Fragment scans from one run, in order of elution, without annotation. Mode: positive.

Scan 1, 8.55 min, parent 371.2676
#mass/charge | int
149.1349 | 33
162.9473 | 55
180.9594 | 30
222.0248 | 28
240.0205 | 31
256.0710 | 29
306.8853 | 30
362.2633 | 56
362.7616 | 30
363.2585 | 27
369.2713 | 31
369.3164 | 44
369.4306 | 100
371.2663 | 89

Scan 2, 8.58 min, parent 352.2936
#mass/charge | int
97.0999 | 3
98.9886 | 5
125.0006 | 19
141.1071 | 3
184.0755 | 100
185.0775 | 9
222.2252 | 4
222.9111 | 4
245.0427 | 3
256.2667 | 7
264.2709 | 72
265.2719 | 16
306.8819 | 4
350.1909 | 5

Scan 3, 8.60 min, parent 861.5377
#mass/charge | int
189.1672 | 13
226.9495 | 13
265.9578 | 12
522.5980 | 16
535.2758 | 12
561.5225 | 20
667.4981 | 24
708.7322 | 12
725.5649 | 100
726.5689 | 43
734.0468 | 15
749.6635 | 13
791.5702 | 16
794.6142 | 13

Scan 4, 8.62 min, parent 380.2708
#mass/charge | int
107.9683 | 100
121.0959 | 66
213.0128 | 77
249.1691 | 87
259.1631 | 97
278.8993 | 89
279.9073 | 69
296.1966 | 81
312.3272 | 87
323.2219 | 81
354.8902 | 65
362.7580 | 76
363.2699 | 89
378.3263 | 100

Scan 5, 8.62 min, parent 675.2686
#mass/charge | int
160.0791 | 12
184.0711 | 17
213.0274 | 10
336.9322 | 15
407.1570 | 33
408.1397 | 13
450.7988 | 10
475.8311 | 10
505.2459 | 10
515.7952 | 12
551.2791 | 12
613.4673 | 11
671.9077 | 12
675.2664 | 100

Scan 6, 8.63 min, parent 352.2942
#mass/charge | int
107.0912 | 3
113.0795 | 3
122.1054 | 3
124.9991 | 9
184.0755 | 100
186.0822 | 4
222.2252 | 3
246.8029 | 3
256.2698 | 3
257.2691 | 3
258.2733 | 3
264.2708 | 56
265.2734 | 11
350.1812 | 3

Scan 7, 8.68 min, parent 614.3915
#mass/charge | int
96.0457 | 18
138.0549 | 64
168.0670 | 100
186.0786 | 38
204.0883 | 59
205.0906 | 16
264.2732 | 24
282.2853 | 30
366.1429 | 44
436.7710 | 24
502.4924 | 23
503.5059 | 19
520.5104 | 33
521.5206 | 18

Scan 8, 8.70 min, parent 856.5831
#mass/charge | int
184.0453 | 17
184.0743 | 55
186.0840 | 16
423.2759 | 16
474.4039 | 17
523.6141 | 19
666.4814 | 15
686.7272 | 22
725.5502 | 17
787.5799 | 15
790.5610 | 22
790.6149 | 16
791.5705 | 16
856.5903 | 100

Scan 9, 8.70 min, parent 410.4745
#mass/charge | int
107.0892 | 6
139.0320 | 6
162.9500 | 10
180.9558 | 12
222.0206 | 10
242.2803 | 6
248.1499 | 8
261.1630 | 7
264.2726 | 6
266.1136 | 6
287.1759 | 6
362.2651 | 18
362.7513 | 12
410.4754 | 100

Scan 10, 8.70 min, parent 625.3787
#mass/charge | int
104.1074 | 16
138.0551 | 21
168.0679 | 18
264.2704 | 100
265.2734 | 34
366.1352 | 26
497.2598 | 13
498.2692 | 19
502.5138 | 23
503.5102 | 21
520.5154 | 23
521.5314 | 22
616.3682 | 29
616.8629 | 31

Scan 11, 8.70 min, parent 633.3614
#mass/charge | int
168.0666 | 32
204.0909 | 30
205.0856 | 23
226.9560 | 38
251.1238 | 24
265.2701 | 26
333.0637 | 28
362.9290 | 40
366.1364 | 33
367.1425 | 24
443.8578 | 31
450.8030 | 31
624.3350 | 24
633.3622 | 100

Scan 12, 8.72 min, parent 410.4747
#mass/charge | int
139.0390 | 8
158.1886 | 8
162.9503 | 13
167.0683 | 9
186.2215 | 10
197.1942 | 8
242.2818 | 9
253.1463 | 9
280.2603 | 7
362.2584 | 17
363.2624 | 8
371.7741 | 8
398.3300 | 9
410.4740 | 100

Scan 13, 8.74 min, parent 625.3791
#mass/charge | int
138.0543 | 20
168.0664 | 23
256.2631 | 16
264.2690 | 100
265.2758 | 19
311.2132 | 14
366.1489 | 20
502.5002 | 17
503.5092 | 24
520.5163 | 34
521.5137 | 14
616.3729 | 23
616.8790 | 37
617.3814 | 29

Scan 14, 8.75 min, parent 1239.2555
#mass/charge | int
366.1446 | 100
366.1775 | 33
367.1456 | 46
368.1414 | 19
528.1874 | 21
727.5208 | 19
816.5526 | 19
817.5822 | 23
863.6085 | 23
944.9843 | 22
1014.6710 | 29
1147.6654 | 23
1227.7395 | 42
1230.8070 | 24

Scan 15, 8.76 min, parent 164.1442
#mass/charge | int
74.0028 | 3
106.0639 | 23
120.0831 | 76
121.0893 | 53
133.0802 | 29
134.0966 | 79
135.1047 | 100
136.1065 | 28
148.1137 | 41
149.0845 | 28
149.1210 | 55
164.1418 | 56

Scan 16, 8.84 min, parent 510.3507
#mass/charge | int
135.0042 | 25
281.1706 | 28
327.1553 | 27
331.2248 | 27
336.2786 | 32
343.1748 | 30
371.7626 | 29
374.0301 | 25
380.2681 | 26
485.2369 | 26
507.2879 | 27
508.3418 | 25
508.7502 | 27
510.3457 | 100

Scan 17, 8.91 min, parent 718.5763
#mass/charge | int
95.0904 | 10
184.0743 | 100
185.0754 | 15
186.0766 | 8
226.9533 | 9
243.9504 | 7
263.2416 | 9
350.3049 | 8
444.8940 | 9
488.8385 | 8
575.5081 | 32
576.5154 | 21
577.5208 | 8
718.5809 | 21

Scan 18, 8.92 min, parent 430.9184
#mass/charge | int
138.9921 | 62
158.9610 | 100
160.9768 | 50
176.9812 | 43
226.9542 | 45
245.0863 | 55
301.8854 | 38
311.2975 | 41
326.3459 | 51
343.1932 | 41
358.1859 | 53
385.2481 | 48
428.2942 | 46
429.3163 | 53

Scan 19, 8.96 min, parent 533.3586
#mass/charge | int
50.0613 | 17
138.0562 | 100
168.0675 | 43
186.0767 | 45
204.0875 | 46
205.0928 | 19
211.1001 | 20
264.2724 | 44
283.2770 | 19
329.2429 | 17
331.2284 | 18
380.2720 | 19
502.4944 | 37
520.5117 | 47

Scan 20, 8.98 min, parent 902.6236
#mass/charge | int
310.9078 | 32
349.1660 | 32
430.9095 | 40
522.6019 | 40
591.7860 | 40
629.8919 | 35
662.7616 | 48
718.6746 | 36
756.7148 | 42
768.4724 | 42
777.5172 | 36
844.6104 | 32
899.3345 | 38
902.6210 | 100

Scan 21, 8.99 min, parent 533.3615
#mass/charge | int
138.0567 | 45
168.0671 | 74
186.0778 | 58
204.0881 | 58
226.9575 | 48
264.2689 | 100
330.9170 | 56
451.2932 | 40
467.2347 | 48
495.2892 | 73
520.5150 | 63
521.0425 | 40
530.4016 | 41
531.4850 | 47

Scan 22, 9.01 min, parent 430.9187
#mass/charge | int
90.9807 | 37
158.9666 | 100
166.9886 | 37
202.1747 | 23
226.9562 | 41
267.0722 | 38
300.8853 | 28
316.8632 | 20
321.2065 | 36
332.8520 | 28
371.1681 | 41
387.9912 | 35
429.1926 | 23
429.3163 | 28

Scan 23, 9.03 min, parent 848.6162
#mass/charge | int
184.0758 | 50
250.2542 | 28
413.2664 | 21
459.2842 | 17
476.4879 | 12
488.4853 | 11
506.4948 | 100
507.4952 | 51
508.5024 | 13
622.8192 | 13
668.5373 | 11
779.5125 | 11
830.6075 | 17
846.6548 | 13

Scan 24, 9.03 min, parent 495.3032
#mass/charge | int
122.9249 | 35
158.9691 | 34
220.9336 | 24
222.9140 | 34
226.9566 | 48
230.9364 | 28
237.0034 | 34
250.1534 | 24
336.3516 | 30
341.8856 | 34
342.8947 | 32
360.8463 | 35
427.3022 | 28
495.3022 | 100

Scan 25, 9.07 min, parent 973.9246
#mass/charge | int
216.9141 | 5
351.1793 | 4
354.9117 | 4
355.1377 | 5
356.9177 | 4
643.2972 | 100
644.2986 | 41
645.3024 | 15
684.3170 | 7
702.8935 | 4
707.3024 | 4
725.5735 | 4
836.4805 | 5
901.6338 | 4

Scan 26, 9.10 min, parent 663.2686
#mass/charge | int
123.1236 | 32
200.9541 | 36
329.1454 | 29
335.1846 | 42
458.8460 | 30
565.2498 | 36
575.8018 | 27
596.2339 | 29
621.3112 | 100
622.3124 | 61
643.2935 | 65
644.3065 | 38
661.2625 | 77
661.4778 | 41

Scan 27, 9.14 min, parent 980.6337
#mass/charge | int
366.1546 | 6
435.2333 | 6
642.3603 | 7
643.2987 | 100
644.3047 | 41
645.3153 | 12
661.8550 | 6
662.3184 | 7
712.8071 | 6
743.6109 | 6
746.9360 | 6
773.5876 | 6
820.7435 | 7
837.5918 | 6

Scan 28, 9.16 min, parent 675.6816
#mass/charge | int
142.1231 | 20
184.0738 | 31
200.9519 | 30
226.9503 | 23
236.2362 | 31
237.2405 | 23
264.2696 | 21
279.2151 | 17
303.3040 | 37
321.3244 | 23
338.3456 | 100
339.3500 | 30
340.3492 | 15
474.4746 | 15

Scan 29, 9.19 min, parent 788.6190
#mass/charge | int
184.0754 | 100
185.0754 | 10
200.9512 | 7
247.2502 | 6
397.2385 | 6
423.2063 | 7
522.5992 | 12
549.5515 | 6
605.5472 | 13
726.5173 | 7
731.5211 | 16
745.4627 | 6
786.6337 | 7
788.6259 | 8

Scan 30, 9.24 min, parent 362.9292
#mass/charge | int
117.9995 | 29
158.9664 | 100
176.9732 | 28
226.9532 | 34
268.2997 | 37
293.1458 | 27
294.9477 | 28
295.9431 | 22
300.8866 | 31
305.1481 | 28
342.3016 | 24
360.3587 | 36
361.2206 | 33
361.2774 | 44

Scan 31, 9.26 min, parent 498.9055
#mass/charge | int
90.9788 | 20
148.0003 | 24
158.9649 | 100
162.0872 | 24
226.9536 | 64
227.9610 | 25
279.1486 | 23
282.3231 | 17
295.0981 | 21
298.9224 | 17
370.8844 | 21
387.2037 | 21
390.8700 | 24
439.2742 | 17

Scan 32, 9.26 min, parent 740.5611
#mass/charge | int
184.0743 | 100
217.1047 | 11
226.9513 | 21
242.9338 | 11
271.1892 | 10
535.5184 | 14
559.5292 | 11
561.8431 | 12
601.5341 | 30
602.5231 | 17
681.4879 | 19
682.4949 | 20
683.4866 | 14
740.5568 | 33

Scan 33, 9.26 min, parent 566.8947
#mass/charge | int
104.1087 | 50
127.1464 | 23
135.0038 | 24
158.9663 | 88
165.0909 | 17
179.1056 | 20
184.0777 | 29
226.9498 | 100
256.2303 | 18
362.8793 | 30
380.7495 | 21
459.2724 | 23
509.1453 | 18
529.8288 | 21

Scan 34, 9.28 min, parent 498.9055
#mass/charge | int
123.1192 | 14
124.0152 | 14
158.9651 | 100
160.9642 | 15
226.9544 | 33
275.9689 | 18
298.9121 | 15
360.8841 | 13
369.1923 | 14
379.2404 | 14
387.2546 | 16
402.3040 | 15
496.5497 | 26
497.3412 | 15

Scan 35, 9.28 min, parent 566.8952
#mass/charge | int
97.0999 | 18
104.1054 | 13
135.0782 | 16
158.9635 | 26
165.0934 | 15
198.2240 | 17
225.2288 | 12
226.9543 | 100
298.0284 | 16
307.1120 | 13
322.8928 | 15
354.3094 | 13
371.1604 | 13
565.3535 | 13

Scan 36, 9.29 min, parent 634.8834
#mass/charge | int
158.9646 | 38
163.1099 | 24
226.9514 | 100
228.9567 | 20
229.0049 | 21
300.1520 | 16
362.9286 | 17
369.3605 | 17
405.1912 | 18
429.2792 | 14
438.5154 | 18
515.3658 | 23
598.3936 | 14
631.4763 | 14

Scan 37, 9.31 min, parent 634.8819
#mass/charge | int
104.1115 | 17
155.0703 | 15
158.9651 | 63
204.8976 | 17
226.9508 | 100
228.9567 | 18
294.9412 | 16
362.9295 | 15
365.9452 | 16
401.3505 | 15
430.9219 | 18
564.3035 | 16
598.9146 | 18
632.3068 | 18

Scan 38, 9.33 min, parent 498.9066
#mass/charge | int
90.9788 | 47
100.0738 | 45
140.9582 | 33
158.9645 | 53
226.9560 | 100
252.1214 | 30
322.8678 | 35
334.1252 | 37
385.1817 | 33
430.3272 | 39
433.3131 | 34
439.1950 | 35
464.2761 | 40
497.3234 | 35

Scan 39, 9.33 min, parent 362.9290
#mass/charge | int
149.1137 | 50
158.9650 | 100
161.1309 | 54
226.9507 | 57
263.2545 | 47
266.1947 | 30

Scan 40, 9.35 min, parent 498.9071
#mass/charge | int
158.9662 | 77
162.9448 | 21
182.0904 | 24
226.9512 | 100
230.9213 | 23
269.3112 | 27
293.0504 | 27
309.2012 | 26
315.9922 | 29
321.1714 | 20
322.8785 | 31
342.8467 | 21
478.4830 | 22
497.3412 | 21

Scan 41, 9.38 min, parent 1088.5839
#mass/charge | int
226.9555 | 16
294.9409 | 20
362.9248 | 21
467.2268 | 22
522.5928 | 18
697.5436 | 17
794.7931 | 25
820.3102 | 19
884.6081 | 100
885.6129 | 46
886.6372 | 20
906.5977 | 20
952.5933 | 20
967.1061 | 17

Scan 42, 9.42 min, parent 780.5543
#mass/charge | int
146.9810 | 43
184.0731 | 99
424.8784 | 21
505.4965 | 20
575.5016 | 20
575.5494 | 20
576.4929 | 35
597.4956 | 39
598.5010 | 30
721.4917 | 45
722.4933 | 22
777.5757 | 23
778.5624 | 24
780.5551 | 100

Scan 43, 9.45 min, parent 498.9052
#mass/charge | int
90.9769 | 24
101.0437 | 30
123.0353 | 24
129.9806 | 22
137.0608 | 33
158.9624 | 100
211.0885 | 23
219.9348 | 25
224.9452 | 25
226.9539 | 24
227.9610 | 25
251.1648 | 29
340.3051 | 26
478.5526 | 29

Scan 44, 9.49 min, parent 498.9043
#mass/charge | int
90.9798 | 23
158.9630 | 100
163.0032 | 11
184.1345 | 24
226.9570 | 85
272.3047 | 14
293.0776 | 26
295.0092 | 28
322.8821 | 17
323.8806 | 29
348.1440 | 20
376.8992 | 15
441.3038 | 16
496.5337 | 16

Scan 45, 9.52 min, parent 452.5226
#mass/charge | int
140.9629 | 19
155.0356 | 10
178.0604 | 9
228.2750 | 12
264.2856 | 8
279.1187 | 7
349.2329 | 10
383.3018 | 8
385.1895 | 7
386.0493 | 9
435.2167 | 7
445.3097 | 9
448.6548 | 8
452.5259 | 100

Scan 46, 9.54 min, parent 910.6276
#mass/charge | int
239.9662 | 33
362.9304 | 31
387.2076 | 34
430.9208 | 83
495.2352 | 29
498.9054 | 30
502.3334 | 32
522.5969 | 27
633.8090 | 32
649.5124 | 27
697.5226 | 45
770.6899 | 27
772.5142 | 28
910.6376 | 100

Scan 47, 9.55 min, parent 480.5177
#mass/charge | int
128.9503 | 8
211.0538 | 8
221.1525 | 8
232.9186 | 8
252.2415 | 8
256.2596 | 8
300.8904 | 6
308.9108 | 7
326.3531 | 11
344.8913 | 7
386.8474 | 9
441.2954 | 7
469.2854 | 7
480.5156 | 100

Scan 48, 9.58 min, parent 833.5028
#mass/charge | int
184.0746 | 100
362.9323 | 40
364.3176 | 27
413.2754 | 24
612.8760 | 31
638.4419 | 38
639.4953 | 26
649.5103 | 26
697.5347 | 62
698.5383 | 64
711.5271 | 26
773.5295 | 39
777.5470 | 37
810.6035 | 31

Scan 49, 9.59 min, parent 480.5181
#mass/charge | int
102.0967 | 13
140.9593 | 13
228.2315 | 10
256.2622 | 26
264.2657 | 23
265.2756 | 18
295.1562 | 16
301.1977 | 9
307.1539 | 10
326.3456 | 9
326.8638 | 10
344.8470 | 9
478.4264 | 9
480.5189 | 100

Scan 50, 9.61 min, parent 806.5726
#mass/charge | int
146.9807 | 48
184.0741 | 100
226.9498 | 32
336.9261 | 24
623.5021 | 23
623.5475 | 30
625.5240 | 26
738.5528 | 30
745.4918 | 45
747.4918 | 37
748.5163 | 31
751.5312 | 42
760.5157 | 23
806.5635 | 52

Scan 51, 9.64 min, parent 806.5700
#mass/charge | int
146.9828 | 100
184.0742 | 94
393.2403 | 37
602.5402 | 32
668.6102 | 30
738.5994 | 34
739.5372 | 31
740.5765 | 44
745.4843 | 71
747.5052 | 46
747.5779 | 30
751.5263 | 30
804.5507 | 55
806.5787 | 87

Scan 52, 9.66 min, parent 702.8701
#mass/charge | int
184.0759 | 100
226.9527 | 54
294.9477 | 38
362.9309 | 89
363.2585 | 20
398.9221 | 22
430.9156 | 84
431.9301 | 26
561.5319 | 20
563.5312 | 25
566.8942 | 21
582.7960 | 20
685.5699 | 23
700.4910 | 30

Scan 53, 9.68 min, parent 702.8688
#mass/charge | int
121.1025 | 14
158.9606 | 15
184.0740 | 90
226.9518 | 100
228.9567 | 24
247.2377 | 14
280.2570 | 14
294.9452 | 49
339.2981 | 26
362.9284 | 52
394.8897 | 17
528.8077 | 17
640.4729 | 18
669.8973 | 16

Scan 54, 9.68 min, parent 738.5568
#mass/charge | int
184.0717 | 38
185.0760 | 46
226.9533 | 66
362.9451 | 40
381.2950 | 38
458.8716 | 37
464.9625 | 38
526.8234 | 36
609.3533 | 38
681.4936 | 53
682.4615 | 38
699.2035 | 94
736.4861 | 38
738.5461 | 100

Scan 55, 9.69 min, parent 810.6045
#mass/charge | int
146.9822 | 41
184.0748 | 100
200.9484 | 14
207.9986 | 36
226.9597 | 16
404.9194 | 17
627.5389 | 28
741.5697 | 20
747.5018 | 20
751.5334 | 50
752.5366 | 22
753.5329 | 14
806.5726 | 15
810.6034 | 64

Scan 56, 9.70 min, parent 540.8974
#mass/charge | int
130.9877 | 19
135.0022 | 31
200.9535 | 100
226.9524 | 47
227.9520 | 20
237.1229 | 20
282.3131 | 19
286.2828 | 19
357.2449 | 20
390.8464 | 18
397.2385 | 26
413.2835 | 21
438.8739 | 18
502.5002 | 24

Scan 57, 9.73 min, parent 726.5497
#mass/charge | int
149.1283 | 35
158.9656 | 41
164.0065 | 28
171.1158 | 28
226.9501 | 47
279.2716 | 38
307.3178 | 30
361.2770 | 76
542.4975 | 37
566.8593 | 24
585.5291 | 100
650.7760 | 29
666.4880 | 42
667.4948 | 61

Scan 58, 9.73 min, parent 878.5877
#mass/charge | int
158.9647 | 44
184.0729 | 88
264.2647 | 31
336.9273 | 37
534.5361 | 41
540.8917 | 35
638.7790 | 30
751.5446 | 35
762.9578 | 33
768.4925 | 33
806.5635 | 38
807.5844 | 87
810.6039 | 100
811.6019 | 30

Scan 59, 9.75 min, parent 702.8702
#mass/charge | int
90.9769 | 24
146.9900 | 13
150.1284 | 15
158.9669 | 20
173.0818 | 11
184.0733 | 78
226.9538 | 100
279.2743 | 19
294.9380 | 23
311.2611 | 17
337.2806 | 67
337.3670 | 13
362.9276 | 45
502.5013 | 11

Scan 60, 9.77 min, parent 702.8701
#mass/charge | int
150.1280 | 31
154.1423 | 19
158.9648 | 27
184.0725 | 100
226.9535 | 75
237.2241 | 14
279.2849 | 13
294.9518 | 20
337.2782 | 48
337.9449 | 14
362.9277 | 52
364.2635 | 21
365.2544 | 20
559.4993 | 26

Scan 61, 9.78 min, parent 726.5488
#mass/charge | int
184.0719 | 100
203.1862 | 43
245.2265 | 50
269.2361 | 41
279.2683 | 42
337.2771 | 54
361.2717 | 89
567.3286 | 52
585.5260 | 45
586.5316 | 69
666.4909 | 83
667.4939 | 73
680.4899 | 45
685.4448 | 76

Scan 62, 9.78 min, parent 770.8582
#mass/charge | int
145.9999 | 8
158.9691 | 6
164.0082 | 6
184.0744 | 100
185.0760 | 11
195.0080 | 8
226.9540 | 32
294.9434 | 9
362.9284 | 7
430.9169 | 11
431.2401 | 6
627.5394 | 10
711.5251 | 9
729.4750 | 6

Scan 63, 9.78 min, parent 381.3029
#mass/charge | int
107.9663 | 26
117.0717 | 33
191.1019 | 27
242.9288 | 36
243.9379 | 29
245.1345 | 53
247.1219 | 33
258.1277 | 37
258.9806 | 32
259.1519 | 37
273.1683 | 29
315.2118 | 100
342.2259 | 34
343.2264 | 31

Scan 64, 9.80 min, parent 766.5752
#mass/charge | int
184.0728 | 100
226.9559 | 42
362.9276 | 53
430.9168 | 64
431.9222 | 29
627.5386 | 45
665.3002 | 28
697.5270 | 61
697.7862 | 29
700.5384 | 32
763.5911 | 32
763.6263 | 41
764.5060 | 45
766.5755 | 86

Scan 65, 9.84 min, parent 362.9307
#mass/charge | int
90.9743 | 26
121.1069 | 28
158.9634 | 100
159.8979 | 11
159.9759 | 32
203.0585 | 16
226.9515 | 24
240.0587 | 32
249.1220 | 25
344.2411 | 22

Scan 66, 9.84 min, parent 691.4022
#mass/charge | int
184.0764 | 26
226.9546 | 30
295.9500 | 14
336.9322 | 21
398.8704 | 15
420.8922 | 17
488.8385 | 14
499.0692 | 15
511.5732 | 17
547.4634 | 18
558.7809 | 14
652.9965 | 14
688.5486 | 18
691.3972 | 100

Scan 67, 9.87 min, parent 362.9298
#mass/charge | int
90.9781 | 22
120.9930 | 15
158.9650 | 100
191.0661 | 23
226.9535 | 31
267.0787 | 20
282.8885 | 11
301.8889 | 14
345.2388 | 18
361.2585 | 12

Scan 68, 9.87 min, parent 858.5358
#mass/charge | int
153.0545 | 9
184.0745 | 29
362.9350 | 10
366.9129 | 13
378.9304 | 9
447.9089 | 12
466.5366 | 28
722.5590 | 100
723.5636 | 49
724.5710 | 32
726.5660 | 11
790.5853 | 14
794.6144 | 9
796.5165 | 9

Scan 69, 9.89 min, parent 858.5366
#mass/charge | int
184.0759 | 39
226.9505 | 18
327.1445 | 10
337.9375 | 10
362.9365 | 14
430.9119 | 10
431.9251 | 9
466.5351 | 22
469.3759 | 9
722.5638 | 100
723.5657 | 59
724.1483 | 9
724.5672 | 17
726.5657 | 9

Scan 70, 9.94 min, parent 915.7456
#mass/charge | int
226.9545 | 15
326.0639 | 16
466.5398 | 31
469.3680 | 100
470.3694 | 32
471.3600 | 17
580.2284 | 10
678.8124 | 10
738.8211 | 12
780.5522 | 12
781.5792 | 10
792.5672 | 12
808.6384 | 10
836.3999 | 9

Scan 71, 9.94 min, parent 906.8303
#mass/charge | int
185.0728 | 25
226.9530 | 63
294.9340 | 33
430.9147 | 100
431.9218 | 29
466.5385 | 25
498.9074 | 60
751.7137 | 30
766.5798 | 54
767.5804 | 35
768.4980 | 29
768.5842 | 34
770.5107 | 27
802.6168 | 28

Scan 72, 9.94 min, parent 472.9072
#mass/charge | int
135.0014 | 100
197.9770 | 57
200.9506 | 76
226.9495 | 29
227.1144 | 55
265.9740 | 53
271.0188 | 57
319.1523 | 43
329.1743 | 37
334.8568 | 28
465.2887 | 16
471.3136 | 44
471.3493 | 40
471.3841 | 54

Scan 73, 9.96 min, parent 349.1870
#mass/charge | int
159.0835 | 29
184.0786 | 100
249.0843 | 40
255.2659 | 46
262.2577 | 45
323.0645 | 62
336.1217 | 33
336.1655 | 39
347.4166 | 60

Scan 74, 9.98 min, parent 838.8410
#mass/charge | int
184.0741 | 29
226.9566 | 64
294.9385 | 31
362.9363 | 100
430.9164 | 98
498.9038 | 29
766.5819 | 30
767.5635 | 33
767.5946 | 22
770.5059 | 26
770.6046 | 33
772.5118 | 28
777.5803 | 24
836.6119 | 38

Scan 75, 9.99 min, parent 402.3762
#mass/charge | int
129.9892 | 95
132.0811 | 33
133.0848 | 29
150.0940 | 100
162.9448 | 31
213.0739 | 29
265.9707 | 26
267.1210 | 27
282.8852 | 17
337.2720 | 32
400.3265 | 15
400.3544 | 10

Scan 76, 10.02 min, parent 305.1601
#mass/charge | int
91.0543 | 100
158.0936 | 14
212.2413 | 38
213.2352 | 28
265.1372 | 42
277.1703 | 38
290.1752 | 42

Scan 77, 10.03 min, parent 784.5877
#mass/charge | int
136.0491 | 7
183.0891 | 6
184.0752 | 100
185.0776 | 7
200.9530 | 8
226.9482 | 8
261.1212 | 7
339.2973 | 9
378.9072 | 9
534.8707 | 8
601.5323 | 6
724.5032 | 7
782.5404 | 7
784.5850 | 26

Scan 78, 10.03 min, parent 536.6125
#mass/charge | int
129.9874 | 8
158.9682 | 10
163.1481 | 9
197.0880 | 8
197.9774 | 9
221.1348 | 8
226.9526 | 14
270.3149 | 9
282.2696 | 8
284.3499 | 8
287.1995 | 8
467.3129 | 8
533.4540 | 10
536.6120 | 100

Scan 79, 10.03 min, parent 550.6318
#mass/charge | int
123.0419 | 9
129.9852 | 8
208.9485 | 9
227.9550 | 15
230.9304 | 11
262.2545 | 9
299.9245 | 9
313.1879 | 15
323.9164 | 11
344.0085 | 10
372.3423 | 9
422.8502 | 11
548.3599 | 9
550.6327 | 100

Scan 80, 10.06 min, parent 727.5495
#mass/charge | int
164.0093 | 21
184.0755 | 42
226.9515 | 23
243.2204 | 18
337.2758 | 100
338.2789 | 34
390.2775 | 28
404.3144 | 20
542.4890 | 19
585.5371 | 43
586.5306 | 20
664.4738 | 22
665.4722 | 33
724.5423 | 33

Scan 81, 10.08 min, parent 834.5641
#mass/charge | int
184.0788 | 79
209.0031 | 25
226.9514 | 76
401.3784 | 32
423.9231 | 26
430.9181 | 50
472.8317 | 28
638.5124 | 28
707.5098 | 38
723.5537 | 36
766.5782 | 100
767.5763 | 35
777.5333 | 28
831.6268 | 33

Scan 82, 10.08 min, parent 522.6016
#mass/charge | int
140.9653 | 13
159.9709 | 8
187.0354 | 8
198.2184 | 13
271.3203 | 9
298.9052 | 8
301.2046 | 8
302.8510 | 8
322.8678 | 10
381.3012 | 10
447.2689 | 8
474.4906 | 11
519.9982 | 16
522.5993 | 100

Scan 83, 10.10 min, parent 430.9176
#mass/charge | int
131.0880 | 14
139.0766 | 20
158.9654 | 71
163.1132 | 33
165.0925 | 100
166.0997 | 17
173.0988 | 18
177.0940 | 25
177.1287 | 18
191.1087 | 30
192.1102 | 15
205.1252 | 19
219.1432 | 15
226.9530 | 22

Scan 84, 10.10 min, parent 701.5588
#mass/charge | int
158.9655 | 6
184.0747 | 100
185.0772 | 9
226.9535 | 44
264.2468 | 6
279.2729 | 9
284.2995 | 5
337.2743 | 37
338.2805 | 10
339.2872 | 11
362.9290 | 11
364.2635 | 14
522.5301 | 15
540.5418 | 6

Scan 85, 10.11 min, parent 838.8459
#mass/charge | int
184.0731 | 19
226.9549 | 37
302.1467 | 19
362.9318 | 48
430.9185 | 100
430.9667 | 23
432.9241 | 23
498.9076 | 36
566.9139 | 27
766.5801 | 18
768.5964 | 22
770.4995 | 26
820.6010 | 19
836.6162 | 27

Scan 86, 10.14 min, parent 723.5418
#mass/charge | int
226.9532 | 45
294.9443 | 16
323.8627 | 10
339.2917 | 9
362.2924 | 10
362.9286 | 10
378.9110 | 9
390.2874 | 13
484.3017 | 11
521.2787 | 9
585.5288 | 30
585.6678 | 10
679.4672 | 9
723.5447 | 100

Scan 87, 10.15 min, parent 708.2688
#mass/charge | int
146.9803 | 52
216.9239 | 72
223.0656 | 51
227.9610 | 55
265.9578 | 57
294.9614 | 61
347.2274 | 56
367.9391 | 48
399.2004 | 47
444.8856 | 50
522.5746 | 52
667.2373 | 100
668.2538 | 52
668.8572 | 47

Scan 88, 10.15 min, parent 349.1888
#mass/charge | int
125.0034 | 100
184.0744 | 56
207.1371 | 42
235.0893 | 52
281.1472 | 69

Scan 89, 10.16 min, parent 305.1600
#mass/charge | int
136.1118 | 19
212.2395 | 66
249.1220 | 28
290.1718 | 26
291.1558 | 12
303.1489 | 18
305.1585 | 100

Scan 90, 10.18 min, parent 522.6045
#mass/charge | int
203.9927 | 8
222.1184 | 12
232.9217 | 10
283.3172 | 9
386.1901 | 11
407.3253 | 8
459.3876 | 8
464.5206 | 11
483.3362 | 9
486.7682 | 9
507.5255 | 10
520.3431 | 11
520.5702 | 10
522.6002 | 100

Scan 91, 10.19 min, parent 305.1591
#mass/charge | int
91.0547 | 27
164.1333 | 39
212.2408 | 61
263.1642 | 18
278.1553 | 27
305.1571 | 100

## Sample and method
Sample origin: Homo sapiens
MS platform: maXis
Extract: ethyl acetate then methanol
Clinical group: cystic fibrosis
Material: sputum
Method: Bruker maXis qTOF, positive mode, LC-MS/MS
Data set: CF Sputum Samples Exacerbation Longitudinal
Keywords: cystic fibrosis, sputum
Repository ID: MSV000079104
